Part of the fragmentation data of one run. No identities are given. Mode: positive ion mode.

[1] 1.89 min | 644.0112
317.480; 5%
602.021; 38%
644.011; 100%

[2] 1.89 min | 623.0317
269.922; 4%
289.930; 5%
291.925; 4%
331.943; 8%
351.949; 7%
373.953; 4%
393.964; 19%
413.970; 12%
415.966; 11%
455.983; 16%
457.978; 5%
475.989; 17%
477.985; 32%
540.004; 82%
541.005; 10%
558.014; 25%
559.019; 4%
623.031; 100%

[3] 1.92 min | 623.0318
289.929; 6%
331.943; 10%
351.952; 6%
353.946; 3%
393.962; 16%
395.959; 4%
413.969; 10%
415.966; 8%
455.983; 16%
457.978; 5%
475.990; 18%
477.985; 30%
540.004; 82%
541.006; 10%
558.016; 27%
559.018; 4%
623.032; 100%

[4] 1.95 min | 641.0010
582.006; 12%
602.020; 100%
640.992; 19%

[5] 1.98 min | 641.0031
540.004; 9%
602.022; 100%
602.913; 10%
603.024; 17%
641.002; 16%

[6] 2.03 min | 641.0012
602.017; 100%
603.026; 27%

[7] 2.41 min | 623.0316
125.962; 4%
269.922; 4%
289.930; 6%
290.915; 4%
329.947; 4%
331.944; 10%
351.950; 7%
353.945; 4%
393.963; 21%
413.971; 12%
415.966; 10%
455.982; 18%
457.980; 6%
475.989; 19%
477.984; 33%
478.981; 4%
540.004; 82%
541.007; 10%
558.015; 28%
559.016; 4%
623.031; 100%

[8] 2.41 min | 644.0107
518.008; 5%
602.025; 53%
603.028; 11%
644.010; 100%

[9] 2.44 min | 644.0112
540.003; 7%
562.018; 6%
582.015; 8%
602.021; 61%
622.036; 7%
637.979; 5%
644.008; 100%

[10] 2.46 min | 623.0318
125.962; 4%
269.922; 4%
289.929; 6%
290.913; 4%
291.925; 4%
329.946; 4%
331.943; 11%
351.951; 8%
353.946; 5%
373.956; 4%
393.963; 20%
395.959; 4%
413.970; 12%
415.966; 13%
455.982; 17%
457.977; 6%
475.988; 20%
477.986; 32%
478.984; 5%
540.004; 87%
541.006; 10%
558.015; 31%
623.031; 100%

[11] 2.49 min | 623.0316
269.923; 4%
287.935; 4%
289.929; 6%
290.913; 4%
291.925; 4%
331.943; 10%
333.938; 3%
351.951; 8%
353.945; 4%
373.956; 4%
393.962; 19%
413.969; 14%
415.965; 10%
455.982; 17%
457.979; 5%
475.989; 19%
477.985; 32%
540.004; 86%
541.007; 9%
558.015; 27%
623.032; 100%

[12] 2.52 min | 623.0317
289.930; 7%
290.915; 4%
291.925; 4%
329.949; 4%
331.943; 10%
351.951; 8%
353.946; 4%
373.955; 4%
393.964; 19%
395.960; 4%
413.969; 13%
415.966; 12%
455.982; 17%
457.980; 5%
475.990; 19%
477.985; 36%
478.981; 4%
540.004; 85%
541.007; 9%
558.015; 28%
623.032; 100%

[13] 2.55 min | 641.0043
517.994; 13%
602.022; 100%
603.022; 14%
622.033; 16%
640.999; 18%

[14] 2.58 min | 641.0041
320.477; 8%
602.024; 100%
604.045; 8%

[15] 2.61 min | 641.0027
540.005; 7%
602.025; 100%
603.017; 7%
640.996; 9%

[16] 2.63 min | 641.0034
540.024; 6%
602.023; 100%
603.019; 20%
622.021; 6%
641.001; 13%

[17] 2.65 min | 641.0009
540.011; 7%
602.021; 100%
603.027; 13%
622.034; 11%
641.008; 11%

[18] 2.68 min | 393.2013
148.997; 12%
276.466; 6%
297.477; 6%
298.473; 3%
307.481; 4%
310.473; 4%
317.484; 4%
327.484; 3%
373.953; 4%
393.201; 100%

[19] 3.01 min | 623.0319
125.962; 4%
269.922; 4%
289.929; 6%
291.925; 4%
331.942; 11%
351.950; 8%
353.946; 5%
373.955; 4%
393.962; 20%
413.971; 13%
415.966; 13%
455.983; 17%
457.978; 6%
475.989; 20%
477.985; 33%
478.985; 4%
540.004; 89%
541.007; 11%
558.015; 27%
623.032; 100%

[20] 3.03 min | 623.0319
287.934; 4%
289.929; 6%
290.915; 4%
291.926; 4%
331.943; 12%
351.951; 7%
373.956; 4%
393.963; 18%
413.969; 12%
415.966; 11%
455.983; 18%
457.979; 7%
475.989; 20%
477.985; 33%
540.004; 85%
541.007; 9%
558.015; 28%
623.032; 100%

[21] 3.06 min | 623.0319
125.962; 5%
269.922; 4%
289.930; 7%
290.915; 5%
291.925; 4%
329.946; 4%
331.943; 10%
333.939; 4%
351.951; 7%
353.945; 5%
393.962; 21%
395.958; 4%
413.970; 14%
415.966; 13%
455.983; 17%
457.980; 6%
475.989; 19%
477.985; 35%
478.986; 4%
540.004; 90%
541.006; 10%
558.016; 28%
623.032; 100%

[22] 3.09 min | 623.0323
269.923; 4%
287.933; 4%
289.930; 6%
290.913; 4%
291.924; 4%
329.947; 3%
331.942; 11%
333.938; 4%
351.951; 7%
353.946; 4%
373.957; 4%
393.963; 21%
413.971; 14%
415.965; 12%
455.983; 16%
457.979; 5%
475.989; 19%
477.985; 33%
478.984; 3%
540.004; 82%
541.006; 10%
558.015; 26%
623.032; 100%

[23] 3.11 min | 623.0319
125.962; 4%
269.923; 4%
287.934; 4%
289.930; 4%
290.914; 4%
291.925; 4%
329.948; 4%
331.943; 10%
333.938; 3%
351.950; 7%
353.946; 5%
373.955; 4%
393.963; 21%
395.960; 4%
413.970; 14%
415.965; 12%
455.982; 19%
457.978; 6%
475.989; 21%
477.985; 34%
478.983; 4%
540.004; 86%
541.007; 11%
558.015; 30%
623.032; 100%

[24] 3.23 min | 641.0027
582.023; 9%
602.021; 100%
603.019; 14%

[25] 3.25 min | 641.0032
540.003; 10%
602.023; 100%
603.020; 11%
622.022; 17%

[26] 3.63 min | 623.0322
269.922; 5%
274.918; 4%
287.934; 4%
289.930; 6%
290.914; 4%
291.925; 4%
329.946; 4%
331.943; 11%
333.940; 4%
351.951; 7%
352.935; 4%
353.946; 5%
393.963; 23%
395.960; 4%
413.970; 14%
415.966; 13%
455.983; 20%
457.978; 6%
475.990; 22%
477.985; 34%
478.982; 4%
540.004; 92%
541.008; 10%
558.016; 29%
559.019; 4%
623.032; 100%

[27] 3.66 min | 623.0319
269.923; 4%
287.935; 4%
289.929; 7%
290.914; 4%
291.926; 4%
331.943; 11%
333.939; 4%
351.950; 9%
353.945; 4%
373.957; 4%
393.964; 20%
413.970; 12%
415.966; 12%
455.983; 18%
457.978; 5%
475.990; 17%
477.985; 34%
540.004; 84%
541.006; 9%
558.016; 26%
623.032; 100%

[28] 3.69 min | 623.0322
125.962; 4%
269.922; 4%
287.934; 4%
289.930; 6%
290.914; 3%
291.926; 4%
329.947; 4%
331.943; 11%
351.950; 7%
353.946; 4%
393.963; 19%
413.971; 13%
415.966; 10%
455.982; 18%
457.980; 5%
475.989; 18%
477.984; 33%
478.982; 4%
540.003; 86%
541.006; 9%
558.015; 29%
623.032; 100%

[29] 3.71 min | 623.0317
269.922; 4%
287.935; 4%
289.930; 5%
291.926; 4%
329.947; 3%
331.943; 11%
333.938; 4%
351.952; 8%
353.947; 4%
373.956; 4%
393.963; 20%
413.971; 12%
415.966; 11%
455.984; 17%
457.979; 5%
475.990; 20%
477.985; 32%
540.004; 84%
541.006; 10%
558.015; 27%
559.019; 3%
623.032; 100%

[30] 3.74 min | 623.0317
269.921; 4%
289.930; 6%
331.942; 9%
351.950; 7%
353.944; 4%
393.963; 17%
395.958; 4%
413.971; 10%
415.964; 9%
455.983; 16%
457.980; 5%
475.989; 17%
477.985; 29%
478.985; 4%
540.004; 79%
541.005; 9%
558.014; 26%
623.032; 100%

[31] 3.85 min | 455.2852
105.037; 3%
134.043; 3%
150.041; 11%
151.051; 4%
165.066; 100%
166.070; 13%
260.151; 7%
261.148; 2%
303.194; 21%
304.195; 5%
455.286; 26%

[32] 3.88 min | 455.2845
133.033; 3%
134.047; 2%
135.015; 2%
150.041; 22%
151.048; 5%
165.066; 100%
166.070; 15%
260.149; 10%
261.146; 6%
303.194; 25%
304.196; 6%
455.283; 26%

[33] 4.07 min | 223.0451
73.009; 5%
91.023; 2%
132.986; 3%
150.997; 5%
152.001; 2%
169.011; 10%
170.991; 3%
178.940; 2%
180.956; 3%
189.000; 4%
190.980; 66%
191.980; 13%
192.976; 5%
196.955; 7%
198.934; 2%
198.970; 3%
207.012; 70%
208.013; 13%
208.992; 100%
209.992; 17%
210.989; 10%
214.965; 5%

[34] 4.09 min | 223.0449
73.009; 7%
91.023; 3%
132.986; 4%
150.998; 9%
162.944; 4%
164.960; 3%
169.012; 10%
170.990; 3%
180.961; 3%
189.001; 4%
190.979; 65%
191.980; 11%
192.978; 7%
194.976; 4%
196.954; 7%
197.957; 2%
207.012; 63%
208.013; 10%
208.992; 100%
209.993; 19%
210.990; 8%
214.966; 3%

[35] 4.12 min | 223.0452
73.010; 4%
105.040; 5%
132.984; 6%
164.958; 5%
166.964; 6%
169.007; 10%
170.990; 5%
190.979; 62%
191.980; 17%
194.970; 7%
196.948; 6%
207.012; 54%
208.014; 8%
208.992; 100%
209.994; 11%
210.991; 6%

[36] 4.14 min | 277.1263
130.974; 5%
148.994; 5%
173.030; 12%
183.016; 8%
190.942; 4%
201.026; 100%
202.028; 9%
219.038; 57%
277.129; 4%

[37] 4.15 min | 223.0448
118.967; 9%
131.056; 10%
169.010; 10%
190.980; 66%
191.982; 13%
196.952; 10%
207.012; 60%
208.014; 25%
208.991; 100%
209.993; 21%

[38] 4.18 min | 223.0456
84.923; 14%
111.015; 10%
169.010; 10%
190.979; 69%
196.962; 11%
207.013; 100%
208.014; 11%
208.990; 75%
209.990; 19%

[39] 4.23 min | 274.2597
70.026; 3%
88.040; 9%
89.042; 1%
106.054; 13%
158.917; 1%
212.216; 1%
230.231; 1%
256.248; 25%
257.256; 2%
274.259; 100%

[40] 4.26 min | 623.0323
269.922; 3%
289.930; 6%
290.913; 3%
291.927; 3%
331.943; 10%
351.951; 7%
353.947; 4%
393.963; 18%
395.959; 4%
413.970; 12%
415.966; 11%
455.984; 17%
457.978; 6%
475.989; 20%
477.986; 32%
478.983; 4%
540.004; 85%
541.007; 10%
558.016; 26%
623.032; 100%

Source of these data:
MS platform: impact HD
Study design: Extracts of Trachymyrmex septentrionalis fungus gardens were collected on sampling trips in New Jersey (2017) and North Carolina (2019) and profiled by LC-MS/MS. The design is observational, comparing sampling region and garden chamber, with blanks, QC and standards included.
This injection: material: EKODE standard; run type: standard
Study: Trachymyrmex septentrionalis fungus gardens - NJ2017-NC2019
